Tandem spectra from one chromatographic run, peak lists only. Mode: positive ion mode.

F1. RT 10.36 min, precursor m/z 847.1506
# M/Z	intensity
575.5023	1000
549.4875	527
601.5167	332
547.4805	211
551.5133	95
599.6067	88
573.4804	86
829.7195	78
577.5123	65
573.5226	65

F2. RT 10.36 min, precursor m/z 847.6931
# M/Z	intensity
575.5013	1000
551.5013	385
576.5026	209
603.5273	191
549.4848	179
577.5278	163
602.5177	148
547.4689	118
829.7053	101
574.4911	99

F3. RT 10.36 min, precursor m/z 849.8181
# M/Z	intensity
576.5059	1000
575.5025	603
552.5059	544
551.5031	345
550.4906	148
578.5200	104
604.5368	100
549.4867	82
577.5170	52
548.4751	49

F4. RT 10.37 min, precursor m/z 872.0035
# M/Z	intensity
853.7243	1000
573.4770	604
615.6220	489
264.2630	419
597.4767	404
601.5118	339
263.2532	325
549.4924	277
599.4981	212
615.4913	209

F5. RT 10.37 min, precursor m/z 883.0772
# M/Z	intensity
262.2553	1000
264.2700	725
879.7377	661
600.6074	653
626.6249	645
598.5931	298
612.6113	142
599.5018	97
880.0696	80
577.5217	76

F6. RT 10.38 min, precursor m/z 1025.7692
# M/Z	intensity
1025.7719	1000
195.0378	995
955.7796	274
116.9694	77
116.9758	45

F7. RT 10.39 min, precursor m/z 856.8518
# M/Z	intensity
856.8470	1000
600.6055	294
264.2695	274
577.5251	192
563.5059	168
537.4794	167
600.6441	62
520.5238	51
250.2525	40
614.6241	32

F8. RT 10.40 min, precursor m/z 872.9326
# M/Z	intensity
575.5028	1000
599.5018	620
855.7426	236
601.5177	158
573.4865	139
551.5077	105
577.5148	104
313.2777	41
263.2411	37
600.5025	26

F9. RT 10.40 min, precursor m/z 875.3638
# M/Z	intensity
601.5185	1000
575.5026	926
577.5183	871
857.7566	115
602.5208	57
576.5056	53
578.5207	52
603.5319	50
263.2376	34
573.4868	23

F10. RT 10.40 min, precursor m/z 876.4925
# M/Z	intensity
602.5226	1000
576.5070	936
578.5220	854
577.5135	815
603.5253	567
579.5261	438
575.5031	436
601.5178	425
859.7663	119
858.7624	87

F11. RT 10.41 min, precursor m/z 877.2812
# M/Z	intensity
577.5122	1000
603.5253	964
579.5256	802
602.5217	775
576.5059	774
578.5209	725
575.5037	219
601.5201	192
859.7657	191
604.5395	42

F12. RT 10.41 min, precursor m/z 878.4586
# M/Z	intensity
577.5129	1000
578.5184	993
579.5287	899
603.5233	761
604.5284	659
580.5291	580
602.5204	414
576.5045	374
601.5089	147
575.5023	101

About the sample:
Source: Rattus norvegicus
Method: QTOF positive mode
Material: mammary gland fat pad
Dataset: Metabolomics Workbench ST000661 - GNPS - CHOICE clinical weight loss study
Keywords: Metabolomics Workbench, ST000661, MS analysis
Repository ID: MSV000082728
